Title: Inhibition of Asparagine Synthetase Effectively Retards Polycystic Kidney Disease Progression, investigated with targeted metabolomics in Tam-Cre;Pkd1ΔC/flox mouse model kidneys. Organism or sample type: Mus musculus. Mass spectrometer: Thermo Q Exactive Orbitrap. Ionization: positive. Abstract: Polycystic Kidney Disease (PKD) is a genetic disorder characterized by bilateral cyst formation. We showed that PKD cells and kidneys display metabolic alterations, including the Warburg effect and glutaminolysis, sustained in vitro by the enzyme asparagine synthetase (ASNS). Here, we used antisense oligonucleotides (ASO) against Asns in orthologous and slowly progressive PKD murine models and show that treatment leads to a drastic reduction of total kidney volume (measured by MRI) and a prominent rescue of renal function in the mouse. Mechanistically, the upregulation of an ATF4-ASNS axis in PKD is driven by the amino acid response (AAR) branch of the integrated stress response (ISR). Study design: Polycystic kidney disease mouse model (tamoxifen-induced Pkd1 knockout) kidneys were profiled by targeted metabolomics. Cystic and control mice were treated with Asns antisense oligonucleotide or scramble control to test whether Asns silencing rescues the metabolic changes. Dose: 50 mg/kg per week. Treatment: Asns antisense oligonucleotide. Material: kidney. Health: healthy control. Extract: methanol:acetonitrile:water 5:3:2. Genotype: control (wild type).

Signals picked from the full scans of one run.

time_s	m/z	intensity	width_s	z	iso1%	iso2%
119	387.274	6.7e5	2	1	20	-
119	272.258	4.9e5	2	-	-	-
119	246.170	3.7e5	1	-	-	-
119	151.112	3.0e5	2	-	-	-
119	462.343	2.5e5	1	-	-	-
119	135.081	1.5e5	1	-	-	-
119	295.149	1.1e5	1	-	-	-
119	131.035	1.1e5	5	-	-	-
119	284.295	1.1e5	3	-	-	-
119	152.016	9.3e4	2	-	-	-
120	296.146	1.8e6	2	2	29	-
120	546.356	1.4e6	2	1	26	5
120	368.279	1.4e6	1	1	19	-
120	701.559	1.3e6	11	-	-	-
120	316.660	3.6e5	2	-	-	-
120	422.311	2.7e5	2	-	-	-
120	297.146	2.1e5	3	-	-	-
120	300.641	2.0e5	2	-	-	-
120	502.293	1.9e5	7	-	-	-
120	436.766	1.7e5	10	2	65	-
120	266.284	1.6e5	2	-	-	-
120	566.382	1.4e5	14	-	-	-
120	227.201	1.3e5	3	-	-	-
120	566.290	1.3e5	1	-	-	-
120	596.265	1.3e5	1	-	-	-
120	398.766	8.9e4	7	-	-	-
120	388.306	8.4e5	1	1	28	-
120	518.322	6.5e5	1	1	24	-
120	346.310	4.2e5	5	1	26	-
120	568.339	1.6e5	5	-	-	-
120	275.633	1.3e5	2	-	-	-
120	293.196	1.2e5	1	-	-	-
120	443.756	1.2e5	10	-	-	-
120	678.414	1.0e5	1	-	-	-
120	256.154	9.6e4	1	-	-	-
120	382.295	9.9e5	1	1	19	-
120	320.295	5.5e5	6	-	-	-
120	339.010	1.7e5	3	-	-	-
120	304.230	1.7e5	1	-	-	-
120	199.130	1.1e5	2	-	-	-
120	422.761	1.1e5	7	-	-	-
120	408.759	1.1e5	9	-	-	-
120	433.766	8.8e4	6	-	-	-
120	180.102	4.6e5	2	-	-	-
120	200.237	4.3e5	1	-	-	-
120	171.149	3.4e5	96	-	-	-
120	538.387	2.8e5	5	-	-	-
120	440.313	1.9e5	2	-	-	-
120	84.510	1.7e5	4	-	-	-
120	431.750	9.8e4	3	-	-	-
121	387.358	2.2e5	1	-	-	-
121	443.233	2.0e5	1	-	-	-
121	212.237	1.9e5	2	-	-	-
121	258.279	1.1e5	1	-	-	-
121	280.263	9.9e5	1	1	18	-
121	186.131	3.2e5	9	-	-	-
121	256.263	1.1e5	2	-	-	-
121	258.170	1.0e5	2	-	-	-
121	572.371	9.3e4	1	-	-	-
121	429.217	1.7e6	1	1	26	-
121	702.563	5.6e5	10	-	-	-
121	423.289	4.8e5	1	1	25	-
121	508.376	3.3e5	3	-	-	-
121	345.206	2.7e5	2	-	-	-
121	244.137	2.1e5	2	-	-	-
121	438.321	1.6e5	1	-	-	-
121	725.557	1.5e5	6	1	44	-
121	351.283	1.3e5	11	-	-	-
121	153.127	9.2e4	3	-	-	-
121	197.154	9.2e4	4	-	-	-
121	414.321	8.3e5	2	1	25	-
121	214.253	3.6e5	2	-	-	-
121	342.278	2.7e5	7	-	-	-
121	376.175	2.0e5	1	-	-	-
121	359.149	1.8e5	1	-	-	-
121	225.149	1.2e5	2	-	-	-
121	812.545	1.1e5	10	-	-	-
121	243.159	1.1e5	2	-	-	-
121	87.177	1.0e5	6	-	-	-
121	814.688	9.9e4	9	-	-	-
122	85.076	1.8e6	1	-	-	-
122	113.071	5.7e5	1	-	-	-
122	240.232	3.4e5	1	-	-	-
122	214.180	3.0e5	2	-	-	-
122	365.278	2.4e5	1	-	-	-
122	258.206	2.3e5	1	-	-	-
122	442.337	2.2e5	1	-	-	-
122	272.295	1.7e5	2	-	-	-
122	99.081	1.3e5	2	-	-	-
122	276.269	5.4e5	1	1	21	-
122	394.295	4.9e5	2	1	31	-
122	733.558	3.3e5	12	-	-	-
122	213.142	2.0e5	9	-	-	-
122	330.246	1.5e5	1	-	-	-
122	286.274	1.3e5	1	-	-	-
122	299.184	1.1e5	4	-	-	-
122	128.118	9.8e4	4	-	-	-
122	223.988	5.9e5	19	-	-	-
122	766.576	5.3e5	14	1	50	-
122	84.510	2.2e5	2	-	-	-
122	317.196	2.0e5	1	-	-	-
122	227.164	2.0e5	2	-	-	-
122	813.685	1.7e5	12	-	-	-
122	437.178	1.0e5	1	-	-	-
123	246.152	1.8e6	2	1	12	5
123	295.227	1.2e6	2	1	18	-
123	313.237	5.7e5	2	1	18	-
123	213.600	4.0e5	2	2	29	-
123	112.520	2.3e5	2	-	-	-
123	352.793	2.1e5	11	-	-	-
123	432.223	2.0e5	1	-	-	-
123	342.780	1.8e5	6	-	-	-
123	234.114	1.6e5	2	-	-	-
123	294.155	1.1e5	2	-	-	-
123	343.286	1.6e6	11	-	-	-
123	299.110	8.3e5	2	1	13	-
123	277.128	7.4e5	2	1	13	-
123	318.300	5.1e5	2	1	22	107
123	353.230	4.7e5	2	1	25	-
123	88.066	4.6e5	4	-	-	-
123	780.553	4.2e5	15	1	54	-
123	347.222	4.0e5	1	1	18	-
123	78.175	3.5e5	11	-	-	-
123	731.607	2.5e5	10	1	46	-
123	203.091	2.3e5	1	-	-	-
123	706.539	2.0e5	14	-	-	-
123	157.050	1.8e5	1	-	-	-
123	78.287	1.3e5	10	-	-	-
123	689.560	1.3e5	11	-	-	-
123	126.103	1.3e5	3	-	-	-
123	358.295	1.3e5	1	-	-	-
123	377.228	1.3e5	8	-	-	-
123	438.298	1.2e5	3	-	-	-
123	277.216	1.0e5	2	-	-	-
123	785.653	1.0e5	12	-	-	-
123	84.621	9.9e4	14	-	-	-
123	271.227	9.2e4	9	-	-	-
123	797.529	9.2e4	5	-	-	-
123	322.186	8.9e4	1	-	-	-
123	809.654	8.3e4	6	-	-	-
123	440.337	1.5e6	1	1	25	-
123	764.559	1.4e6	11	1	47	-
123	302.305	1.1e6	1	1	15	-
123	732.554	7.6e5	13	-	-	-
123	405.285	5.6e5	2	1	17	-
123	756.554	5.5e5	17	1	49	-
123	86.953	4.4e5	13	-	-	-
123	744.591	4.2e5	13	1	43	-
123	84.286	4.2e5	13	-	-	-
123	288.641	3.2e5	2	2	31	-
123	820.619	2.9e5	14	1	46	-
123	387.274	2.9e5	2	-	-	-
123	544.339	2.9e5	3	-	-	-
123	81.619	2.7e5	14	-	-	-
123	427.267	2.5e5	1	-	-	-
123	228.269	2.4e5	2	-	-	-
123	88.178	2.1e5	8	-	-	-
123	811.669	2.0e5	11	-	-	-
123	87.064	1.9e5	12	-	-	-
123	90.067	1.9e5	13	-	-	-
123	84.398	1.7e5	12	-	-	-
123	87.401	1.4e5	14	-	-	-
123	742.575	1.2e5	9	-	-	-
123	706.595	1.2e5	6	-	-	-
123	89.843	9.7e4	4	-	-	-
123	90.179	8.7e4	11	-	-	-
123	352.291	4.4e5	12	-	-	-
123	356.262	1.1e5	1	-	-	-
123	546.283	9.6e4	10	-	-	-
123	271.190	9.1e4	2	-	-	-
124	329.316	1.3e6	1	1	20	-
124	124.087	5.0e5	2	-	-	-
124	464.337	2.2e5	1	-	-	-
124	199.169	1.1e5	2	-	-	-
124	225.196	1.1e5	1	-	-	-
124	757.622	9.1e4	11	-	-	-
124	258.279	3.9e5	1	-	-	-
124	211.133	3.0e5	2	-	-	-
124	149.023	1.7e5	2	-	-	-
124	526.293	1.1e5	1	-	-	-
124	343.787	6.4e5	12	2	28	-
124	606.413	1.1e5	4	-	-	-
124	223.096	1.0e5	1	-	-	-
124	815.577	2.0e5	18	-	-	-
124	290.284	1.5e5	2	-	-	-
124	136.022	1.4e5	2	-	-	-
124	269.211	1.4e5	6	-	-	-
124	746.606	9.7e4	13	-	-	-
124	812.672	8.6e4	6	-	-	-
125	214.253	2.0e6	2	1	16	-
125	69.070	6.9e5	1	-	-	-
125	143.143	2.9e5	2	-	-	-
125	180.138	2.4e5	4	-	-	-
125	666.414	1.4e5	2	1	61	-
125	161.154	1.2e5	1	-	-	-
125	671.425	9.7e4	3	2	96	-
125	366.264	8.8e4	1	-	-	-
125	105.091	8.6e4	1	-	-	-
125	282.279	2.2e6	1	1	19	-
125	154.990	1.5e6	2	-	-	-
125	446.327	4.7e5	1	-	-	-
125	317.659	2.5e5	2	-	-	-
125	275.633	2.4e5	2	-	-	-
125	295.149	2.1e5	2	-	-	-
125	306.152	1.9e5	2	-	-	-
125	466.352	1.7e5	1	-	-	-
125	297.146	1.2e5	3	-	-	-
125	193.159	1.0e5	2	-	-	-
125	416.337	2.2e6	1	1	21	-
125	422.327	1.8e6	2	1	24	-
125	523.300	9.6e5	2	2	64	-
125	316.660	9.0e5	2	2	35	-
125	88.066	4.3e5	3	-	-	-
125	270.316	3.4e5	1	-	-	-
125	124.086	3.3e5	2	-	-	-
125	478.329	2.8e5	3	-	-	-
125	500.379	2.3e5	1	-	-	-
125	250.178	2.1e5	2	-	-	-
125	534.296	1.9e5	2	-	-	-
125	260.222	1.7e5	1	-	-	-
125	211.169	1.6e5	2	-	-	-
125	184.073	1.6e5	9	-	-	-
125	719.571	1.5e5	10	-	-	-
125	497.363	1.4e5	2	-	-	-
125	678.414	1.4e5	2	2	90	-
125	596.265	1.3e5	3	-	-	-
125	777.562	1.3e5	2	-	-	-
125	664.455	1.2e5	6	-	-	-
125	770.966	1.1e5	2	2	115	-
125	654.415	1.0e5	2	2	72	-
125	680.430	9.7e4	3	-	-	-
125	124.336	9.4e4	2	-	-	-
125	627.419	8.7e4	2	-	-	-
125	313.321	8.6e4	2	-	-	-
126	191.164	4.0e5	1	-	-	-
126	676.419	2.7e5	2	-	-	-
126	540.366	2.3e5	1	-	-	-
126	815.700	1.5e5	12	1	45	-
126	720.554	1.4e5	12	-	-	-
126	264.269	1.2e5	3	-	-	-
126	340.357	9.5e4	4	-	-	-
126	750.544	9.5e4	10	-	-	-
126	81.731	9.5e4	14	-	-	-
126	213.146	8.5e5	2	1	12	-
126	255.159	3.2e5	2	-	-	-
126	537.315	2.7e5	2	2	77	-
126	608.393	2.3e5	7	1	33	-
126	284.295	2.2e5	1	-	-	-
126	574.278	1.3e5	3	-	-	-
126	772.585	9.8e4	13	-	-	-
126	387.180	2.0e6	1	1	22	-
126	482.324	1.9e6	2	1	26	-
126	650.439	1.6e6	4	1	44	9
126	113.071	1.3e6	2	-	-	-
126	272.258	1.3e6	1	1	15	-
126	404.207	8.5e5	1	1	30	-
126	546.353	8.0e5	4	1	24	-
126	223.064	7.8e5	1	-	-	-
126	310.664	2.7e5	3	-	-	-
126	409.162	2.0e5	1	-	-	-
126	527.380	2.0e5	3	-	-	-
126	730.539	1.3e5	6	-	-	-
126	267.123	1.2e5	1	-	-	-
126	801.620	1.2e5	10	-	-	-
126	572.371	8.8e4	2	-	-	-
126	90.055	8.8e4	18	-	-	-
126	328.137	7.0e5	2	1	22	-
126	195.174	1.2e5	1	-	-	-
126	430.222	1.2e5	1	-	-	-
127	240.269	1.5e6	2	1	19	-
127	330.675	2.7e5	4	-	-	-
127	550.278	2.2e5	3	1	27	-
127	202.090	1.9e5	1	-	-	-
127	90.507	1.6e5	3	-	-	-
127	109.065	1.1e5	1	-	-	-
127	303.174	8.6e4	2	-	-	-
127	177.164	8.5e4	1	-	-	-
127	131.093	8.4e4	2	-	-	-
127	89.507	2.3e6	2	-	-	-
127	331.248	1.7e6	2	1	16	-
127	310.162	7.3e5	3	-	-	-
127	295.227	6.0e5	1	-	-	-
127	353.230	4.1e5	1	-	-	-
127	302.284	3.9e5	2	-	-	-
127	313.237	3.0e5	2	-	-	-
127	279.093	2.8e5	1	-	-	-
127	151.075	2.3e5	1	-	-	-
127	800.617	2.1e5	12	-	-	-
127	99.014	2.0e5	2	-	-	-
127	678.471	1.4e5	5	-	-	-
127	338.261	1.2e5	4	-	-	-
127	153.127	1.0e5	3	-	-	-
127	551.330	9.6e4	3	-	-	-
127	718.539	8.7e4	16	-	-	-
127	442.353	1.6e6	2	1	26	-
127	809.589	1.3e6	16	-	-	-
127	812.609	5.9e5	14	-	-	-
127	580.361	4.1e5	7	-	-	-
127	206.067	3.6e5	1	-	-	-
127	185.154	1.6e5	1	-	-	-
127	814.632	1.5e5	12	1	58	-
127	199.180	1.2e5	19	-	-	-
127	746.569	8.8e4	4	-	-	-
127	557.348	8.6e4	2	-	-	-
127	302.306	9.4e5	2	1	24	-
127	837.620	2.6e5	14	-	-	-
127	506.360	1.4e5	3	-	-	-
127	76.326	1.4e5	1	-	-	-
127	192.138	1.3e5	1	-	-	-
127	345.227	1.3e5	1	-	-	-
127	535.335	1.0e5	1	-	-	-
128	91.054	6.7e5	2	-	-	-
128	472.342	2.8e5	2	1	33	-
128	91.055	2.5e5	2	-	-	-
128	212.237	2.2e5	2	-	-	-
128	753.563	1.9e5	18	-	-	-
128	681.495	1.1e5	3	2	94	-
128	513.824	9.4e4	2	-	-	-
128	154.990	1.1e6	20	1	7	-
128	744.555	2.2e5	19	1	59	-
128	581.364	1.3e5	8	-	-	-
128	76.075	9.0e4	2	-	-	-
128	834.601	2.0e6	18	1	51	25
128	818.606	1.4e6	12	-	-	-
128	260.168	8.0e5	2	-	-	-
128	788.617	7.4e5	16	1	45	17
128	791.578	5.3e5	11	-	-	-
128	228.269	4.7e5	4	1	16	-
128	88.066	4.5e5	8	-	-	-
128	491.309	2.3e5	1	-	-	-
128	469.295	2.0e5	2	-	-	-
128	526.293	1.7e5	4	-	-	-
128	623.412	1.7e5	4	-	-	-
128	718.575	1.7e5	12	-	-	-
128	796.585	1.6e5	9	-	-	-
128	558.421	1.3e5	1	-	-	-
128	582.377	1.3e5	2	-	-	-
128	858.601	1.1e5	6	1	72	-
128	451.320	1.0e5	1	-	-	-
128	838.627	9.3e4	4	-	-	-
128	225.148	9.3e4	1	-	-	-
128	411.758	8.9e4	2	-	-	-
128	440.358	8.6e4	4	-	-	-
129	768.590	1.2e6	15	-	-	-
129	832.585	8.5e5	18	1	57	-
129	816.591	6.7e5	18	-	-	-
129	311.185	5.6e5	1	1	15	-
129	171.138	3.6e5	2	-	-	-
129	299.183	3.5e5	2	-	-	-
129	329.005	3.3e5	2	-	-	-
129	294.228	3.2e5	1	-	-	-
129	327.008	3.2e5	1	-	-	-
129	178.123	3.0e5	1	-	-	-
129	776.559	2.0e5	21	-	-	-
129	770.600	1.6e5	12	1	43	-
129	659.983	1.3e5	3	2	58	-
129	500.277	1.1e5	1	-	-	-
129	331.002	1.1e5	1	-	-	-
129	763.595	1.1e5	15	-	-	-
129	527.296	1.0e5	2	-	-	-
129	330.300	9.8e4	1	-	-	-
129	198.185	5.9e5	1	-	-	-
129	277.201	3.0e5	2	-	-	-
129	770.560	2.3e5	22	-	-	-
129	225.196	1.7e5	1	-	-	-
129	502.293	1.6e5	2	-	-	-
129	68.993	9.3e4	5	-	-	-
129	74.096	1.1e6	6	-	-	-
129	194.154	6.8e5	2	1	14	-
129	387.193	2.0e6	1	1	22	-
129	790.575	1.0e6	13	-	-	-
129	393.286	9.8e5	1	-	-	-
129	376.259	5.4e5	1	1	17	-
129	769.593	5.4e5	15	-	-	-
129	752.559	3.6e5	23	-	-	-
129	404.220	3.5e5	1	-	-	-
129	409.175	2.2e5	1	-	-	-
129	398.241	2.2e5	1	-	-	-
129	468.368	2.1e5	2	-	-	-
129	813.620	1.9e5	12	-	-	-
129	242.284	1.5e5	3	-	-	-
129	384.322	1.3e5	1	-	-	-
129	421.317	1.2e5	1	-	-	-
129	89.843	9.8e4	8	-	-	-
129	744.453	8.9e4	1	-	-	-
130	769.558	8.8e5	26	-	-	-
130	819.610	7.3e5	15	-	-	-
130	460.269	5.9e5	1	1	26	-
130	89.619	5.5e5	11	-	-	-
130	795.608	4.4e5	15	1	34	-
130	300.290	4.2e5	2	-	-	-
130	622.408	4.2e5	5	-	-	-
130	817.594	4.0e5	14	-	-	-
130	792.554	3.2e5	19	-	-	-
130	89.731	2.7e5	18	-	-	-
130	281.138	2.4e5	1	-	-	-
130	88.178	2.2e5	6	-	-	-
130	100.039	1.9e5	3	-	-	-
130	99.014	1.7e5	2	-	-	-
130	348.326	1.6e5	2	-	-	-
